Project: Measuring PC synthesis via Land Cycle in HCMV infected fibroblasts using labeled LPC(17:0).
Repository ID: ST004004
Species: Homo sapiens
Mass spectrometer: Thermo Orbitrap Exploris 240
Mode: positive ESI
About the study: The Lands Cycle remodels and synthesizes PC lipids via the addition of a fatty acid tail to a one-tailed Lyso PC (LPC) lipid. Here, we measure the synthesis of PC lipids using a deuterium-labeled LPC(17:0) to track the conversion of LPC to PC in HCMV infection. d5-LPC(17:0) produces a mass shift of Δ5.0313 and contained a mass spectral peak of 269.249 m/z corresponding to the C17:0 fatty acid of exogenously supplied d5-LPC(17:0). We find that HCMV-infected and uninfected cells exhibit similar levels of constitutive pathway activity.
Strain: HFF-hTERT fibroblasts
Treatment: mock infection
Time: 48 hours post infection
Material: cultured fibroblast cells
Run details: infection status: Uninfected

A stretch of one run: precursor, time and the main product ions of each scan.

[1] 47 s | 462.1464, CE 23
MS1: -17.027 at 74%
202.0774 999
228.9693 713
202.0668 203
284.3489 170
360.9398 156
156.2022 153
144.0840 144
69.0928 140
435.1162 138
65.8890 136
316.0302 135
129.1485 127

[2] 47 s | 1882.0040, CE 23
202.0779 999
587.8527 237
860.8600 235
1355.4308 220
576.6434 218
681.2436 214
825.7016 213
172.1986 192
607.7767 186

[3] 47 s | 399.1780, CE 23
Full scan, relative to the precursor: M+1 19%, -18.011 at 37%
399.1777 999
202.0775 130
55.9289 22
56.9565 21
287.3477 20
294.2597 20
339.2761 20
62.9948 20
238.0025 20
63.0724 19

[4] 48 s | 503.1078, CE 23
202.0782 999
415.0384 700
299.0616 547
281.0516 389
228.9579 239
149.0447 236
396.8772 220
61.0061 213
234.9748 209
134.0771 197

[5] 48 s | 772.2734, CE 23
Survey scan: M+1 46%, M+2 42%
202.0778 999
228.9588 370
228.9729 295
365.9465 254
232.0542 225
276.2104 189
107.0079 170

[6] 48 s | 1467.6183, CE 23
202.0781 999
1198.1206 242
150.0033 199
388.1048 198

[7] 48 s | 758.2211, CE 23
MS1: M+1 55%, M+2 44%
299.0616 999
503.1066 596
355.0696 541
429.0891 510
415.0370 445
359.0283 444
281.0510 400
239.0948 228
221.0848 190
149.0453 144
167.0553 115
341.0185 106
295.1042 80
225.0429 64

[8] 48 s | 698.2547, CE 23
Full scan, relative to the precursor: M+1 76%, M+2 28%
369.1232 999
239.0943 740
228.9674 700
74.8782 684

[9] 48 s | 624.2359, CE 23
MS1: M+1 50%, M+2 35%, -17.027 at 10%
109.5196 999
91.1086 963
342.1426 909
88.9783 901
66.2238 884
109.6886 835
66.3606 689

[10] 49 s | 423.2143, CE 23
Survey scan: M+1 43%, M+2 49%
307.1618 999
325.1668 964
135.9402 959
66.0925 873
147.1224 841

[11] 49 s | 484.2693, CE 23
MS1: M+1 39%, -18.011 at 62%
484.2750 999
68.0757 296
245.2951 282
314.1554 237

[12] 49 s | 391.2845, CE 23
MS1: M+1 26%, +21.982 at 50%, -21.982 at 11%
228.9624 999
175.0221 300
80.9429 267
116.8968 267
97.0681 266
304.7289 252

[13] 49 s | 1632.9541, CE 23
228.9658 999
202.4542 287
191.5648 256
378.7401 250
1246.1018 249
600.6328 232
674.8705 221
729.9517 220
872.8290 219
635.7660 215
182.0459 200

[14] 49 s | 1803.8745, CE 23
726.5522 999
203.8848 919
188.9972 884
187.1987 878
428.8460 873
186.3626 853

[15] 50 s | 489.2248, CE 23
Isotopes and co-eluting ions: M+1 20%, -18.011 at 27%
489.2252 999
268.0908 51
397.7178 47
72.0605 46
104.1157 45

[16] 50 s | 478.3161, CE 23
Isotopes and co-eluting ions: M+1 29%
88.9784 999
379.8489 922
87.0589 870
92.0153 870
230.2589 848
344.0865 840
224.7816 832
253.0410 767

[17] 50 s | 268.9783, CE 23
52.0335 999
204.1172 843
58.5016 825
125.1477 803
131.2561 785

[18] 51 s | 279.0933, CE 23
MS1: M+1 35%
279.0932 999
202.0893 78
228.9632 53
74.0992 40

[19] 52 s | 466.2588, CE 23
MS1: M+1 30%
202.0892 999
69.0425 674
411.1563 642
416.3673 633
427.2425 629
429.3643 625
68.0325 554
163.0983 546
58.8938 544
411.3476 536
103.9852 524
102.0922 517

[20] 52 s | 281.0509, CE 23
281.0509 999
202.0893 590
228.9692 475
157.9046 368
154.1244 290
127.9328 289
55.0575 267

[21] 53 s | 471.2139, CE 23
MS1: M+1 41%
471.2140 999
228.9675 166
147.9194 161
231.8369 155
230.7439 151
146.1484 144
390.8647 144
56.0158 140

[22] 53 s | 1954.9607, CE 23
1833.7198 999
317.5198 948
692.3177 937
224.1048 874
270.3337 843

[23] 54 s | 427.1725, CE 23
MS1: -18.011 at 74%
427.1737 999
202.0894 435
398.8821 276
53.0465 231
382.7722 220
382.3315 214
203.7576 206

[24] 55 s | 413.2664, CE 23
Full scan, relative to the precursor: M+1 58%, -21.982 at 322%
413.2658 999
202.0894 269
88.9783 166
225.0462 159
381.2728 143
170.8550 133
179.7875 131
183.0267 126
235.9419 116

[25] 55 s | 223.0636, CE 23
223.0634 999
171.9967 167
170.0426 160
56.9575 155
175.7818 151

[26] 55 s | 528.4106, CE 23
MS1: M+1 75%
528.4098 999
336.5516 933
145.3221 813
361.1338 779

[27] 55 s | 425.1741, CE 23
425.1751 999
147.1610 360
88.9782 335
188.9563 334
278.0867 325
403.9182 317
196.0508 302
219.9618 278

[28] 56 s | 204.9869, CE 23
204.9869 999
88.9781 268
202.0894 246
138.0144 140
71.0350 138

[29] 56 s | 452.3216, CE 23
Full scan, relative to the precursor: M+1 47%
202.0893 999
169.0154 618
233.8005 604
421.8991 565
78.0499 509
236.2311 499
192.8501 491
363.7944 486
58.9394 460

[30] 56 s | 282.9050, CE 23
199.8456 999
260.8962 921
70.1032 906
108.0098 884
273.9434 846
51.9277 780
147.0733 764

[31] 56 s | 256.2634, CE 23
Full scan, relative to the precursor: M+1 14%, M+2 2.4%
256.2633 999
103.0965 7

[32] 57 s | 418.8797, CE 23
202.0896 999
254.8147 630
140.0201 576
66.0973 570
165.7976 555

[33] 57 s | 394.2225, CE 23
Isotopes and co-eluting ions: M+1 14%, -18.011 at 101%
88.9785 999
374.3760 760
297.3085 707
274.1337 666
79.0202 662
280.2871 659

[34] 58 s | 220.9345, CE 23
90.9767 999
202.0893 566
112.1509 247

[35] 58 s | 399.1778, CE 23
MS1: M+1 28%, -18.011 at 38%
399.1777 999
93.5579 25
72.6275 24
52.1456 24
83.7676 23
52.6101 22
55.0624 22
208.7157 22
163.7746 22
93.8546 22
111.7578 22
278.1716 22
96.8320 21
82.6636 20

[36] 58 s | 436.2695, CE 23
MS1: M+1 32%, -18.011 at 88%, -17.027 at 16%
202.0895 999
228.9646 721
222.0574 609
88.9781 588
113.1268 588
68.9803 551
395.9624 547
205.2151 539

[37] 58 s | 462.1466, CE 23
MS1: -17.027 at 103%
335.2573 999
326.7097 983
64.0080 979
150.0066 972
175.9764 901
134.0880 893
79.0813 866
57.0567 842

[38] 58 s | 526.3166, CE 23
228.9720 999
228.9575 682
473.7830 526
452.8416 438
411.4687 410
130.1215 408
168.1341 400

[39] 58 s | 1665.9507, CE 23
767.3015 999
283.0004 899
352.5918 893
203.3107 849
381.6076 846
680.6611 821
1216.0695 813
245.2331 801

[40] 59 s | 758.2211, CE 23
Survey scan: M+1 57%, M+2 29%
299.0617 999
429.0888 657
503.1084 564
281.0506 450
355.0697 421
415.0378 395
359.0280 308
239.0947 250
221.0843 210
295.1034 147
167.0559 122
225.0432 103
341.0187 99
80.9479 98

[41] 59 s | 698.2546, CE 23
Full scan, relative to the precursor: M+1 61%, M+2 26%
194.7939 999
239.0955 990
442.9440 951
175.7962 936
582.0352 925
649.2083 925
521.4013 912
181.0839 870
145.1104 866
228.9663 855

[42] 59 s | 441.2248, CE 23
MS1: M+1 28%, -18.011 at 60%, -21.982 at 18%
441.2244 999
339.8253 35
212.7959 33
153.9683 30
193.1451 30
229.1933 29

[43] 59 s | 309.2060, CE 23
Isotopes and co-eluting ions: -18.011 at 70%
202.0893 999
81.1841 558
92.4525 546
84.3114 533
161.0658 477
60.7456 429
263.0137 426
62.4191 423

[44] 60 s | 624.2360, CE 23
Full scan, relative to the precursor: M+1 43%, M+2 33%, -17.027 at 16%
562.6956 999
422.4828 910
608.1074 864
135.0728 839
127.9264 814
66.9277 804
99.9982 774

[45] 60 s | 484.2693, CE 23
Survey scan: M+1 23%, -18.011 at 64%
484.2762 999
202.0893 393
391.1539 219
201.8750 212
432.1544 197
144.0666 190
152.8911 186

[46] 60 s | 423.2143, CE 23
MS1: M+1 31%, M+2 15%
423.2136 999
202.0893 109
342.3462 62
160.1154 61
84.9856 59
93.0367 58
99.9412 57

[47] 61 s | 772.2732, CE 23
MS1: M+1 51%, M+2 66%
228.9634 999
202.0892 393
227.8082 220
255.2269 215
618.3290 211
221.0842 210
198.0447 196

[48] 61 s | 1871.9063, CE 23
202.0780 999
1845.3016 225
1600.2823 191
1757.5455 187
216.5771 182
236.3580 159
470.7466 155

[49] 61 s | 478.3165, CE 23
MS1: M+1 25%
202.0782 999
203.0826 295
472.9282 282
69.0772 215

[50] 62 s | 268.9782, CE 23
202.0779 999
205.2450 179
129.1012 169
258.0560 167

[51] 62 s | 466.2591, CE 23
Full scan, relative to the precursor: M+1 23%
202.0780 999
212.0946 195
139.9396 178
191.8781 170

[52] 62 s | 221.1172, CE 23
221.1173 999
202.0779 174
90.9769 77
169.8832 38
71.9191 34

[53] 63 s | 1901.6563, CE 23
202.0781 999
1495.5717 242
393.4478 215
1180.2041 200
311.2036 199
562.4149 197
393.7215 195
172.7011 193
482.3685 192
880.0074 180
1095.9493 178
328.8803 178
790.7060 174

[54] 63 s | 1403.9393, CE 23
202.0783 999
475.8597 245
222.0060 236
299.2629 227
663.7695 224
702.4732 223

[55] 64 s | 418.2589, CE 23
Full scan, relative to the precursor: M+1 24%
202.0658 999
247.7634 489
64.4302 462
136.2265 430
248.2974 430

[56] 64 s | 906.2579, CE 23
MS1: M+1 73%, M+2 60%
355.0703 999
429.0898 633
107.9670 524
273.9984 422
229.9063 380
430.9809 378
164.0026 329

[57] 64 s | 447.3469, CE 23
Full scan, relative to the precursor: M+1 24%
88.1068 999
316.0854 991
151.9906 946
355.1376 919
84.9078 894
316.0093 868
57.0096 812
152.1787 799

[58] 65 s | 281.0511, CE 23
281.0516 999
60.0625 256

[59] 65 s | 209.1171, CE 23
209.1172 999
135.0805 757

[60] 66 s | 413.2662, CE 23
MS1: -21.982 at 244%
413.2657 999
228.9696 141
87.0236 123
201.0599 123
120.0741 122
210.2259 117
160.9990 110
74.0138 110
95.9372 109
250.9010 109
114.8770 104
300.7126 104
56.8953 102
56.9913 102
